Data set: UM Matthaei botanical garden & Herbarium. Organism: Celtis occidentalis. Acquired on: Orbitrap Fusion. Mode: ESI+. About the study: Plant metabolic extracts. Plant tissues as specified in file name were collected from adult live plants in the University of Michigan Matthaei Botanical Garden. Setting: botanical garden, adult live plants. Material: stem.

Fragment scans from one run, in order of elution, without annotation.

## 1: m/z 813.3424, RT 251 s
```
(177.054 41)
(191.070 6)
(206.081 34)
(208.097 3)
(248.128 4)
(262.143 6)
(265.154 7)
(279.170 20)
(305.149 2)
(453.201 6)
(454.209 8)
(455.217 100)
(603.269 4)
(651.289 6)
(813.341 11)
```

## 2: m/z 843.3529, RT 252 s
```
(177.054 38)
(191.070 9)
(193.087 3)
(206.081 45)
(208.097 3)
(248.128 5)
(262.143 5)
(265.156 9)
(279.169 17)
(453.201 4)
(454.209 10)
(455.217 100)
(633.284 3)
(681.298 17)
(843.350 6)
```

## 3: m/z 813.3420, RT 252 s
```
(177.054 34)
(191.070 6)
(206.081 43)
(208.096 2)
(248.128 4)
(262.143 5)
(265.154 7)
(279.170 16)
(453.201 5)
(454.209 10)
(455.217 100)
(603.268 5)
(651.287 5)
(813.342 10)
```

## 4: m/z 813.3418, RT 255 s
```
(177.054 37)
(191.070 7)
(206.081 39)
(208.096 4)
(248.127 4)
(262.143 7)
(265.154 7)
(279.170 19)
(305.149 3)
(453.202 6)
(454.207 7)
(455.217 100)
(603.271 2)
(651.288 3)
(747.605 3)
(813.347 9)
```

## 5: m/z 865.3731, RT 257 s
```
(82.910 3)
(177.054 25)
(230.118 5)
(248.128 62)
(260.127 6)
(391.913 3)
(477.240 3)
(507.247 17)
(618.252 5)
(865.372 100)
```

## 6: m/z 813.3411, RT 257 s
```
(177.054 35)
(191.070 6)
(206.081 43)
(208.097 3)
(248.127 3)
(262.143 6)
(265.154 8)
(279.170 15)
(453.199 5)
(454.210 9)
(455.217 100)
(603.267 5)
(651.286 5)
(813.341 8)
```

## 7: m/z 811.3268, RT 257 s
```
(176.071 2)
(177.054 16)
(206.081 7)
(353.101 3)
(425.207 3)
(456.201 3)
(473.227 9)
(619.265 2)
(635.283 6)
(649.274 100)
(811.327 91)
```

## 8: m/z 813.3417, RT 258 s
```
(177.054 31)
(191.070 7)
(206.081 44)
(208.096 3)
(248.128 5)
(262.143 3)
(265.155 7)
(279.169 17)
(305.150 2)
(453.200 5)
(454.209 10)
(455.217 100)
(603.270 6)
(651.284 3)
(813.342 9)
```

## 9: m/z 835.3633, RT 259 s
```
(81.906 1)
(121.885 1)
(145.028 2)
(177.054 26)
(200.168 1)
(204.992 1)
(230.117 7)
(248.127 53)
(274.291 2)
(477.238 9)
(588.242 9)
(746.144 2)
(835.363 100)
```

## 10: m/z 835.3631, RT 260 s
```
(145.028 2)
(177.054 29)
(230.117 7)
(248.128 58)
(477.239 12)
(588.244 7)
(835.363 100)
```

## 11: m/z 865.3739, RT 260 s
```
(137.961 1)
(145.029 2)
(177.054 28)
(248.128 60)
(258.110 3)
(260.128 8)
(284.301 1)
(407.355 1)
(505.232 2)
(507.247 19)
(530.987 1)
(618.253 4)
(625.040 1)
(703.323 3)
(806.999 1)
(809.658 1)
(865.373 100)
```

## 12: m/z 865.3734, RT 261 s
```
(77.938 2)
(169.943 2)
(177.054 24)
(223.788 2)
(248.127 65)
(260.127 8)
(272.713 3)
(507.249 18)
(703.323 4)
(711.199 3)
(865.374 100)
```

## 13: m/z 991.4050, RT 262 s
```
(137.060 3)
(145.028 6)
(177.054 62)
(248.128 5)
(337.106 13)
(344.219 3)
(349.107 8)
(351.119 6)
(352.129 6)
(354.133 4)
(366.131 12)
(368.152 4)
(384.144 50)
(386.163 6)
(439.201 4)
(455.217 4)
(549.292 4)
(601.254 10)
(613.251 8)
(614.262 6)
(615.278 4)
(631.263 7)
(632.273 27)
(780.323 3)
(781.334 11)
(815.364 4)
(829.353 32)
(943.383 6)
(973.405 3)
(991.405 100)
```

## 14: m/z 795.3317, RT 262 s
```
(125.010 9)
(145.029 9)
(177.054 84)
(351.121 21)
(439.225 14)
(457.234 17)
(473.197 12)
(570.311 8)
(603.268 14)
(615.266 23)
(619.284 18)
(633.281 72)
(795.330 100)
```

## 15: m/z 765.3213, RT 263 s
```
(83.983 5)
(127.168 4)
(177.054 88)
(321.111 18)
(361.347 5)
(409.211 6)
(414.961 5)
(573.257 12)
(576.170 5)
(585.252 9)
(589.281 8)
(603.272 30)
(747.521 7)
(765.320 100)
```

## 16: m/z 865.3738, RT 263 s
```
(177.054 31)
(248.128 62)
(260.127 11)
(505.233 2)
(506.240 2)
(507.248 33)
(618.255 4)
(747.380 3)
(865.373 100)
```

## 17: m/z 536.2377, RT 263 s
```
(159.044 1)
(244.096 12)
(246.112 1)
(258.112 1)
(276.123 2)
(299.060 3)
(308.063 1)
(313.154 2)
(315.170 3)
(326.073 2)
(331.164 1)
(332.196 1)
(338.073 1)
(350.073 2)
(379.079 1)
(380.084 6)
(391.079 1)
(392.084 5)
(397.092 1)
(398.094 5)
(409.092 2)
(410.094 9)
(415.036 1)
(422.094 1)
(427.099 1)
(428.105 6)
(434.095 4)
(446.097 3)
(452.105 6)
(464.105 4)
(470.115 9)
(482.115 15)
(500.126 12)
(518.137 5)
(518.227 12)
(536.238 100)
```

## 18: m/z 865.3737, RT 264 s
```
(62.977 3)
(93.091 3)
(123.831 3)
(138.029 3)
(177.055 26)
(248.128 54)
(260.128 9)
(309.767 3)
(507.248 24)
(618.252 4)
(747.421 6)
(865.373 100)
```

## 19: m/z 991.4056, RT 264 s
```
(70.066 3)
(145.028 5)
(177.054 57)
(248.128 5)
(265.153 2)
(337.106 10)
(339.124 2)
(349.106 5)
(351.122 9)
(352.130 6)
(354.131 3)
(366.134 11)
(367.115 2)
(368.147 4)
(384.143 51)
(386.161 6)
(422.190 2)
(423.190 3)
(437.205 2)
(439.198 5)
(455.221 3)
(465.200 4)
(601.255 11)
(602.265 3)
(613.253 5)
(614.261 5)
(631.265 7)
(632.272 31)
(653.312 3)
(781.334 7)
(799.331 3)
(811.346 2)
(815.356 6)
(829.353 39)
(943.386 5)
(991.404 100)
```

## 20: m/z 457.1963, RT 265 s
```
(115.087 4)
(201.053 2)
(203.052 3)
(277.177 6)
(279.192 5)
(307.096 4)
(316.137 4)
(323.091 28)
(325.106 12)
(351.085 100)
(440.170 2)
(457.194 4)
```

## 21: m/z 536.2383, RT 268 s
```
(59.896 1)
(70.066 1)
(132.868 1)
(167.055 2)
(183.050 1)
(244.096 20)
(258.112 2)
(262.107 16)
(276.938 1)
(281.053 1)
(299.061 9)
(313.153 2)
(315.168 4)
(331.165 2)
(332.196 3)
(374.188 1)
(409.273 1)
(465.462 1)
(518.228 18)
(536.238 100)
```

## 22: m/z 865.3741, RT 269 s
```
(71.072 2)
(99.035 2)
(158.121 2)
(177.054 21)
(229.069 2)
(248.128 52)
(260.128 10)
(411.154 3)
(459.044 2)
(507.249 25)
(672.182 3)
(674.137 2)
(747.595 4)
(865.373 100)
```

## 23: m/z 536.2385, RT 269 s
```
(91.058 1)
(110.943 1)
(167.055 2)
(216.984 2)
(244.096 22)
(258.111 3)
(262.107 29)
(299.060 10)
(313.153 3)
(315.171 3)
(332.195 5)
(380.087 2)
(415.035 3)
(500.129 2)
(518.227 19)
(519.214 2)
(536.238 100)
```

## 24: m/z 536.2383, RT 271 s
```
(50.019 1)
(167.055 3)
(177.055 3)
(244.096 24)
(258.112 3)
(262.107 19)
(267.142 2)
(276.123 3)
(299.060 11)
(313.154 3)
(315.170 6)
(332.196 5)
(359.024 2)
(415.038 2)
(518.228 23)
(519.210 2)
(536.238 100)
```

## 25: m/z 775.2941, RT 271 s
```
(54.075 5)
(56.012 4)
(103.900 4)
(118.043 5)
(146.060 18)
(147.044 5)
(167.070 48)
(173.059 10)
(179.071 5)
(181.049 55)
(188.070 47)
(191.068 7)
(226.869 5)
(230.117 23)
(233.081 8)
(235.096 16)
(357.133 23)
(385.128 100)
(387.143 17)
(403.138 6)
(417.155 17)
(424.728 5)
(479.500 6)
(494.911 6)
(588.244 72)
(613.227 18)
(775.295 66)
```

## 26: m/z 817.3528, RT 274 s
```
(177.054 25)
(184.883 1)
(196.815 1)
(247.243 1)
(248.127 57)
(336.872 1)
(408.179 3)
(414.153 1)
(442.397 2)
(454.167 2)
(570.234 9)
(655.300 11)
(747.470 3)
(817.353 100)
```

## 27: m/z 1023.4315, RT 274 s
```
(71.095 5)
(83.108 5)
(103.107 5)
(145.028 6)
(162.077 5)
(167.070 29)
(177.054 74)
(181.085 6)
(191.071 9)
(193.086 5)
(206.081 83)
(208.096 13)
(209.081 36)
(238.766 6)
(238.793 6)
(248.127 10)
(262.143 10)
(265.155 11)
(279.169 17)
(305.149 7)
(384.146 6)
(416.169 73)
(437.206 15)
(453.201 7)
(454.213 11)
(455.217 100)
(497.228 24)
(520.073 6)
(663.287 18)
(664.297 100)
(747.931 7)
(813.358 60)
(825.363 9)
(861.376 12)
(975.415 29)
(1023.429 77)
```

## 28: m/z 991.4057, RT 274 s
```
(70.066 5)
(145.028 7)
(177.054 67)
(336.752 5)
(337.107 10)
(349.106 7)
(366.133 14)
(367.115 5)
(384.143 54)
(386.158 7)
(437.204 6)
(439.197 9)
(450.234 5)
(601.252 7)
(613.252 8)
(614.270 6)
(631.262 13)
(632.267 26)
(747.514 5)
(761.273 5)
(763.320 7)
(781.330 6)
(815.353 6)
(829.350 39)
(991.403 100)
```

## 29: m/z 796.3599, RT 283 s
```
(58.962 5)
(63.997 6)
(78.977 7)
(85.029 25)
(127.039 12)
(145.049 34)
(153.054 7)
(163.060 18)
(163.075 9)
(181.086 10)
(191.070 11)
(209.081 21)
(257.153 19)
(275.163 27)
(293.175 66)
(327.122 10)
(359.148 100)
(383.147 10)
(397.159 8)
(408.181 13)
(742.780 7)
(743.658 8)
```

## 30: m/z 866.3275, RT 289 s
```
(97.029 82)
(99.044 4)
(107.086 4)
(133.064 4)
(135.080 20)
(137.096 8)
(147.080 5)
(159.065 7)
(161.096 31)
(163.075 4)
(165.091 75)
(187.111 3)
(189.091 11)
(201.091 3)
(205.122 10)
(207.101 100)
(211.111 4)
(215.107 3)
(225.111 46)
(229.122 6)
(233.117 9)
(239.106 7)
(243.101 4)
(257.117 19)
(261.111 10)
(275.127 53)
(275.156 3)
(279.123 5)
(285.112 15)
(293.138 10)
(303.122 44)
(303.156 3)
(321.132 45)
(339.144 13)
(357.153 48)
(519.207 12)
```

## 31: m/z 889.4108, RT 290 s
```
(67.938 2)
(139.119 3)
(141.011 3)
(166.879 3)
(177.054 18)
(186.971 3)
(248.127 34)
(385.142 3)
(642.286 10)
(889.409 100)
```

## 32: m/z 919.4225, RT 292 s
```
(95.923 2)
(177.054 13)
(248.127 25)
(303.294 3)
(378.337 3)
(449.821 4)
(479.022 3)
(561.295 6)
(672.292 4)
(747.452 3)
(757.362 5)
(798.674 3)
(919.420 100)
```

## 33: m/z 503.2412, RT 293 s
```
(143.031 5)
(177.054 3)
(277.147 3)
(295.158 2)
(337.169 3)
(355.200 8)
(365.183 50)
(383.193 100)
(457.209 24)
(503.235 29)
```

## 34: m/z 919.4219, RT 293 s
```
(95.060 5)
(177.054 18)
(248.127 36)
(557.457 7)
(561.292 8)
(667.092 6)
(672.296 9)
(783.078 6)
(919.421 100)
```

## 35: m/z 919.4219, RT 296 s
```
(65.000 4)
(166.106 5)
(177.054 16)
(220.075 4)
(248.128 35)
(314.175 9)
(316.152 5)
(561.294 11)
(747.453 6)
(919.422 100)
```

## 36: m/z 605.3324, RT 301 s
```
(96.968 1)
(146.974 1)
(177.054 8)
(193.160 1)
(248.128 19)
(255.024 1)
(288.045 1)
(311.350 1)
(358.211 12)
(590.305 1)
(605.333 100)
```

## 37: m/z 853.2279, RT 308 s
```
(63.965 2)
(157.076 3)
(199.087 5)
(200.094 18)
(226.793 2)
(230.141 2)
(244.084 100)
(244.109 5)
(281.898 2)
(299.056 3)
(329.064 19)
(375.107 3)
(395.073 3)
(413.088 4)
(431.094 12)
(447.093 3)
(449.050 4)
(449.107 47)
(527.144 7)
(571.135 6)
(647.184 17)
(691.176 6)
(747.422 5)
```

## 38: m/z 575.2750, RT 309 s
```
(63.024 3)
(72.081 4)
(74.887 4)
(80.044 4)
(82.063 4)
(136.112 10)
(209.799 4)
(233.163 11)
(260.129 9)
(288.122 9)
(317.796 5)
(335.805 4)
(525.445 4)
(575.272 100)
```

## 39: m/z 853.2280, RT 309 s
```
(156.081 2)
(157.076 3)
(199.086 5)
(200.094 18)
(244.084 100)
(327.048 3)
(329.065 20)
(353.065 2)
(413.086 2)
(431.096 14)
(447.088 3)
(449.107 45)
(527.142 9)
(571.139 6)
(647.186 10)
(691.179 6)
```

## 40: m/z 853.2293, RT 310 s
```
(157.075 3)
(199.087 4)
(200.094 16)
(201.081 2)
(201.098 2)
(244.084 100)
(245.092 2)
(329.064 16)
(353.063 3)
(371.075 3)
(413.084 3)
(431.096 15)
(449.107 50)
(527.144 7)
(571.136 4)
(611.160 3)
(647.186 12)
(691.174 7)
(824.814 2)
```
